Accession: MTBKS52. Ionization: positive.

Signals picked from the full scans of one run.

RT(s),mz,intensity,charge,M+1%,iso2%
418,100.507,1.4e1,-,-,-
419,141.954,3.6e1,-,-,-
420,600.304,3.7e1,-,-,-
420,557.152,3.8e1,-,-,-
422,110.013,2.1e1,-,-,-
424,714.050,3.4e1,-,-,-
424,330.070,3.0e1,-,-,-
424,601.306,2.9e1,-,-,-
426,112.954,1.5e1,-,-,-
427,186.951,4.9e1,-,-,-
427,549.128,2.9e1,-,-,-
427,145.930,1.9e1,-,-,-
427,169.979,1.4e1,-,-,-
429,383.140,7.0e1,-,-,-
429,307.082,3.5e1,-,-,-
429,713.357,6.8e1,1,30,-
429,360.264,6.4e1,-,-,-
429,266.056,5.8e1,-,-,-
429,149.124,5.4e1,-,-,-
429,712.349,4.3e1,-,-,-
429,177.123,2.9e1,-,-,-
429,311.216,2.2e1,-,-,-
430,367.176,3.4e1,-,-,-
430,235.159,2.8e1,-,-,-
430,159.111,2.3e1,-,-,-
430,267.055,2.1e1,-,-,-
430,361.259,1.6e1,-,-,-
430,374.279,3.3e1,-,-,-
430,135.108,1.6e1,-,-,-
431,128.948,6.2e1,-,-,-
432,315.225,3.2e1,-,-,-
433,186.956,4.4e1,-,-,-
433,598.310,3.5e1,-,-,-
433,603.254,2.8e1,-,-,-
435,110.016,1.6e1,-,-,-
435,141.952,3.7e1,-,-,-
436,145.928,2.2e1,-,-,-
437,115.958,1.7e1,-,-,-
437,169.971,1.7e1,-,-,-
438,130.962,5.8e1,-,-,-
439,128.947,5.6e1,-,-,-
439,171.987,1.6e1,-,-,-
439,114.967,1.6e1,-,-,-
440,139.983,1.9e1,-,-,-
441,141.956,4.3e1,-,-,-
442,115.962,2.2e1,-,-,-
442,226.173,1.9e1,-,-,-
442,100.506,1.8e1,-,-,-
444,113.960,6.4e1,-,-,-
444,396.212,3.1e1,-,-,-
445,473.114,2.5e1,-,-,-
445,231.046,1.8e1,-,-,-
445,127.036,1.6e1,-,-,-
446,111.978,2.5e1,-,-,-
448,110.016,2.1e1,-,-,-
449,112.954,1.7e1,-,-,-
450,283.055,2.8e1,-,-,-
451,323.077,5.0e1,-,-,-
451,211.124,1.8e1,-,-,-
451,115.958,1.6e1,-,-,-
451,169.970,1.5e1,-,-,-
451,147.114,6.2e1,-,-,-
451,323.070,5.4e1,1,29,-
451,238.058,3.6e1,-,-,-
451,251.114,3.2e1,-,-,-
451,324.083,1.9e1,-,-,-
452,141.956,3.8e1,-,-,-
452,110.013,1.9e1,-,-,-
452,145.925,1.8e1,-,-,-
453,186.949,4.4e1,-,-,-
454,149.129,7.1e1,-,-,-
454,387.154,5.2e1,-,-,-
455,717.391,8.2e1,-,-,-
455,296.227,5.9e1,-,-,-
455,683.455,5.8e1,-,-,-
455,177.125,4.6e1,-,-,-
455,612.278,4.7e1,-,-,-
455,177.122,3.3e1,-,-,-
455,369.193,2.8e1,-,-,-
455,301.240,2.0e1,-,-,-
456,307.075,7.2e1,-,-,-
456,362.282,4.6e1,-,-,-
456,213.141,3.8e1,-,-,-
456,481.306,3.0e1,-,-,-
456,267.053,2.5e1,-,-,-
456,308.091,2.4e1,-,-,-
456,685.438,2.6e1,-,-,-
456,521.295,2.2e1,-,-,-
457,267.064,3.4e1,-,-,-
457,376.296,2.8e1,-,-,-
457,145.929,1.5e1,-,-,-
457,211.134,1.4e1,-,-,-
458,308.081,1.6e1,-,-,-
458,113.962,5.0e1,-,-,-
458,186.954,3.4e1,-,-,-
459,521.279,1.6e1,-,-,-
460,427.183,1.6e1,-,-,-
460,133.097,5.4e1,-,-,-
460,620.268,1.9e1,-,-,-
461,135.113,4.9e1,-,-,-
461,121.097,4.1e1,-,-,-
461,105.068,2.9e1,-,-,-
461,481.234,2.8e1,-,-,-
461,167.141,2.3e1,-,-,-
461,761.285,1.9e1,1,47,-
461,453.263,6.6e1,-,-,-
461,137.128,6.2e1,-,-,-
461,480.220,5.5e1,-,-,-
461,505.202,1.8e1,-,-,-
462,487.222,6.3e1,-,-,-
462,504.204,2.8e1,-,-,-
462,309.094,2.1e1,-,-,-
462,536.137,2.1e1,-,-,-
462,107.082,1.5e1,-,-,-
462,749.279,5.7e1,-,-,-
463,123.077,2.1e1,-,-,-
463,119.084,3.9e1,-,-,-
463,754.280,1.7e1,-,-,-
463,751.263,1.6e1,-,-,-
466,112.013,3.0e1,-,-,-
469,241.877,1.5e1,-,-,-
470,110.015,2.8e1,-,-,-
470,186.950,6.3e1,-,-,-
472,169.969,2.1e1,-,-,-
472,111.519,1.4e1,-,-,-
473,682.260,4.4e1,-,-,-
473,141.956,4.1e1,-,-,-
473,679.251,3.8e1,-,-,-
474,680.252,3.9e1,-,-,-
475,602.337,7.1e1,-,-,-
475,302.252,3.4e1,-,-,-
475,115.962,1.8e1,-,-,-
475,623.258,1.5e1,-,-,-
475,231.044,2.1e1,-,-,-
475,1222.525,2.0e1,-,-,-
476,605.273,3.3e1,-,-,-
476,565.293,3.1e1,-,-,-
476,110.014,2.7e1,-,-,-
477,547.273,4.3e1,-,-,-
477,620.224,1.8e1,-,-,-
477,485.275,3.4e1,-,-,-
478,182.970,1.5e1,-,-,-
478,605.283,3.6e1,-,-,-
480,641.234,3.0e1,-,-,-
482,557.153,2.5e1,-,-,-
483,141.953,3.7e1,-,-,-
483,115.958,2.1e1,-,-,-
483,112.956,1.5e1,-,-,-
485,130.963,6.6e1,-,-,-
485,169.978,1.9e1,-,-,-
487,128.948,6.1e1,-,-,-
487,149.018,1.6e1,-,-,-
488,114.972,1.6e1,-,-,-
488,111.517,1.4e1,-,-,-
489,186.953,5.8e1,-,-,-
489,110.016,2.2e1,-,-,-
490,130.964,5.6e1,-,-,-
491,171.987,1.5e1,-,-,-
493,139.985,1.8e1,-,-,-
494,141.954,4.1e1,-,-,-
495,258.882,1.8e1,-,-,-
495,157.079,1.4e1,-,-,-
496,115.961,2.3e1,-,-,-
497,145.927,1.6e1,-,-,-
498,110.013,2.5e1,-,-,-
499,128.950,6.2e1,-,-,-
499,111.982,2.1e1,-,-,-
500,100.505,2.1e1,-,-,-
500,111.514,1.4e1,-,-,-
500,156.963,1.4e1,-,-,-
502,112.958,1.9e1,-,-,-
503,100.507,2.0e1,-,-,-
506,112.012,4.7e1,-,-,-
506,145.930,1.7e1,-,-,-
506,114.966,1.7e1,-,-,-
507,111.517,1.9e1,-,-,-
507,139.981,1.7e1,-,-,-
510,112.956,2.1e1,-,-,-
511,100.504,2.6e1,-,-,-
514,141.954,4.1e1,-,-,-
514,115.960,2.2e1,-,-,-
514,145.927,1.7e1,-,-,-
515,112.014,3.7e1,-,-,-
517,186.951,5.0e1,-,-,-
517,265.100,4.9e1,-,-,-
518,115.960,2.2e1,-,-,-
518,111.979,2.2e1,-,-,-
519,113.961,6.5e1,-,-,-
521,241.873,2.0e1,-,-,-
521,169.987,1.7e1,-,-,-
522,139.986,2.2e1,-,-,-
523,158.001,1.6e1,-,-,-
524,128.948,5.9e1,-,-,-
525,186.957,5.1e1,-,-,-
526,113.961,6.0e1,-,-,-
526,111.980,3.3e1,-,-,-
526,100.506,2.3e1,-,-,-
526,112.960,1.8e1,-,-,-
526,169.980,1.6e1,-,-,-
527,184.980,1.4e1,-,-,-
528,186.952,5.5e1,-,-,-
530,112.955,2.6e1,-,-,-
530,159.959,1.6e1,-,-,-
531,154.986,1.8e1,-,-,-
533,111.978,2.6e1,-,-,-
533,241.879,1.7e1,-,-,-
533,115.962,2.1e1,-,-,-
535,139.982,2.3e1,-,-,-
535,141.957,4.8e1,-,-,-
536,186.953,5.9e1,-,-,-
536,143.959,1.8e1,-,-,-
538,169.975,1.7e1,-,-,-
539,130.963,5.6e1,-,-,-
539,100.505,3.3e1,-,-,-
539,112.952,1.7e1,-,-,-
540,159.960,1.4e1,-,-,-
541,157.999,1.6e1,-,-,-
542,826.255,2.9e1,-,-,-
542,112.958,2.0e1,-,-,-
542,790.357,7.9e1,1,51,-
542,486.083,5.6e1,-,-,-
542,812.272,1.4e1,-,-,-
543,425.128,5.4e1,-,-,-
543,489.094,2.4e1,-,-,-
543,268.131,1.9e1,-,-,-
543,267.116,8.2e1,-,-,-
543,115.961,2.1e1,-,-,-
544,419.219,7.6e1,-,-,-
544,154.979,1.4e1,-,-,-
545,186.955,4.6e1,-,-,-
546,141.958,3.9e1,-,-,-
546,157.997,1.6e1,-,-,-
547,433.230,5.4e1,-,-,-
547,139.988,1.9e1,-,-,-
547,169.977,1.8e1,-,-,-
547,111.979,1.9e1,-,-,-
548,106.073,1.6e1,-,-,-
549,420.221,1.7e1,-,-,-
549,145.931,1.4e1,-,-,-
549,111.984,2.1e1,-,-,-
550,411.151,1.9e1,-,-,-
551,405.204,2.4e1,-,-,-
552,281.097,3.3e1,-,-,-
552,112.954,1.4e1,-,-,-
553,186.956,4.4e1,-,-,-
553,425.134,3.5e1,-,-,-
553,467.223,2.8e1,-,-,-
553,410.158,7.9e1,-,-,-
553,433.237,5.0e1,-,-,-
553,139.982,2.3e1,-,-,-
553,156.961,1.4e1,-,-,-
554,113.010,1.4e1,-,-,-
555,241.881,2.5e1,-,-,-
555,154.981,1.9e1,-,-,-
556,110.015,3.1e1,-,-,-
556,154.988,1.8e1,-,-,-
557,288.276,1.5e1,-,-,-
557,114.968,1.4e1,-,-,-
557,157.998,1.5e1,-,-,-
558,128.949,6.2e1,-,-,-
558,143.954,1.6e1,-,-,-
560,130.964,5.5e1,-,-,-
560,115.961,2.1e1,-,-,-
560,100.508,2.2e1,-,-,-
561,432.219,2.1e1,-,-,-
562,130.962,4.3e1,-,-,-
562,111.980,1.8e1,-,-,-
562,102.024,1.4e1,-,-,-
563,169.972,1.7e1,-,-,-
565,111.980,2.6e1,-,-,-
565,157.995,1.6e1,-,-,-
565,258.885,1.5e1,-,-,-
566,186.953,5.0e1,-,-,-
566,100.505,2.4e1,-,-,-
566,111.517,1.9e1,-,-,-
566,387.177,1.9e1,-,-,-
566,112.514,1.5e1,-,-,-
567,128.946,4.9e1,-,-,-
567,159.960,1.4e1,-,-,-
567,139.982,2.5e1,-,-,-
569,241.881,1.8e1,-,-,-
572,115.959,2.2e1,-,-,-
575,186.953,5.0e1,-,-,-
576,139.983,2.6e1,-,-,-
577,143.957,1.7e1,-,-,-
580,141.957,4.4e1,-,-,-
580,110.015,3.6e1,-,-,-
581,241.876,2.0e1,-,-,-
583,139.987,2.0e1,-,-,-
584,128.948,5.8e1,-,-,-
585,141.955,5.1e1,-,-,-
587,111.515,1.7e1,-,-,-
588,183.077,4.9e1,-,-,-
588,169.977,1.7e1,-,-,-
588,112.513,1.4e1,-,-,-
589,186.953,5.3e1,-,-,-
592,139.985,3.4e1,-,-,-
592,115.959,1.8e1,-,-,-
592,100.508,1.8e1,-,-,-
592,171.991,1.5e1,-,-,-
593,158.002,1.4e1,-,-,-
593,159.958,1.7e1,-,-,-
594,169.972,1.7e1,-,-,-
594,115.963,1.8e1,-,-,-
595,186.953,5.1e1,-,-,-
595,112.962,1.6e1,-,-,-
595,241.879,2.3e1,-,-,-
597,111.978,2.0e1,-,-,-
599,115.960,1.9e1,-,-,-
599,416.205,1.8e1,-,-,-
600,446.246,4.7e1,-,-,-
600,111.516,2.0e1,-,-,-
600,415.202,5.6e1,-,-,-
602,460.261,2.5e1,-,-,-
602,128.950,5.1e1,-,-,-
603,186.953,4.9e1,-,-,-
604,112.957,1.7e1,-,-,-
605,186.958,4.6e1,-,-,-
606,184.976,1.9e1,-,-,-
609,141.953,4.4e1,-,-,-
609,169.974,1.9e1,-,-,-
609,145.944,1.5e1,-,-,-
609,241.883,2.3e1,-,-,-
610,143.957,2.5e1,-,-,-
612,186.953,4.3e1,-,-,-
612,694.389,5.9e1,-,-,-
613,730.276,5.7e1,-,-,-
613,446.244,1.9e1,-,-,-
613,241.874,1.6e1,-,-,-
613,700.348,6.0e1,-,-,-
613,659.345,5.7e1,-,-,-
614,694.378,5.5e1,-,-,-
614,360.301,2.3e1,-,-,-
614,297.236,2.0e1,-,-,-
614,1032.524,1.8e1,-,-,-
615,498.304,2.1e1,-,-,-
615,391.305,1.8e1,-,-,-
616,112.013,6.0e1,-,-,-
616,1032.498,2.4e1,-,-,-
616,701.345,2.1e1,-,-,-
617,700.332,5.8e1,-,-,-
617,128.952,4.3e1,-,-,-
617,130.962,4.0e1,-,-,-
617,404.331,2.5e1,1,24,-
617,241.877,1.4e1,-,-,-
618,376.301,2.5e1,1,28,-
618,151.090,1.6e1,-,-,-
618,1033.505,1.6e1,-,-,-
618,347.295,1.4e1,-,-,-
618,184.977,1.9e1,-,-,-
618,145.930,1.4e1,-,-,-
619,346.283,6.0e1,-,-,-
619,477.261,4.2e1,-,-,-
619,130.966,3.6e1,-,-,-
620,111.980,2.3e1,-,-,-
621,498.280,2.0e1,-,-,-
621,420.325,1.8e1,-,-,-
621,184.980,2.5e1,-,-,-
622,135.114,2.5e1,-,-,-
622,156.975,1.4e1,-,-,-
622,1032.519,2.9e1,-,-,-
623,390.312,7.1e1,-,-,-
623,492.261,3.9e1,-,-,-
623,540.298,2.8e1,-,-,-
624,425.279,4.4e1,-,-,-
624,521.262,2.8e1,-,-,-
624,241.882,1.8e1,-,-,-
624,341.255,1.5e1,-,-,-
624,100.505,3.2e1,-,-,-
625,412.199,1.4e1,-,-,-
626,141.954,4.8e1,-,-,-
626,139.985,3.4e1,-,-,-
626,113.012,1.5e1,-,-,-
628,184.979,2.6e1,-,-,-
628,154.987,1.8e1,-,-,-
628,169.970,1.4e1,-,-,-
629,111.976,2.6e1,-,-,-
629,100.505,2.4e1,-,-,-
629,354.271,5.5e1,-,-,-
629,261.213,3.6e1,-,-,-
629,660.338,2.5e1,-,-,-
629,368.139,2.5e1,-,-,-
629,158.001,1.5e1,-,-,-
630,730.262,6.8e1,-,-,-
630,367.137,4.7e1,-,-,-
630,659.355,4.3e1,-,-,-
630,112.958,1.5e1,-,-,-
630,705.284,1.4e1,-,-,-
630,112.520,1.4e1,-,-,-
631,335.248,7.3e1,-,-,-
631,128.947,4.1e1,-,-,-
631,130.964,3.5e1,-,-,-
632,595.267,2.5e1,-,-,-
632,617.242,1.9e1,-,-,-
632,241.878,1.8e1,-,-,-
632,367.628,1.4e1,-,-,-
632,111.516,2.6e1,-,-,-
633,115.964,2.4e1,-,-,-
633,111.980,2.1e1,-,-,-
633,186.954,4.8e1,-,-,-
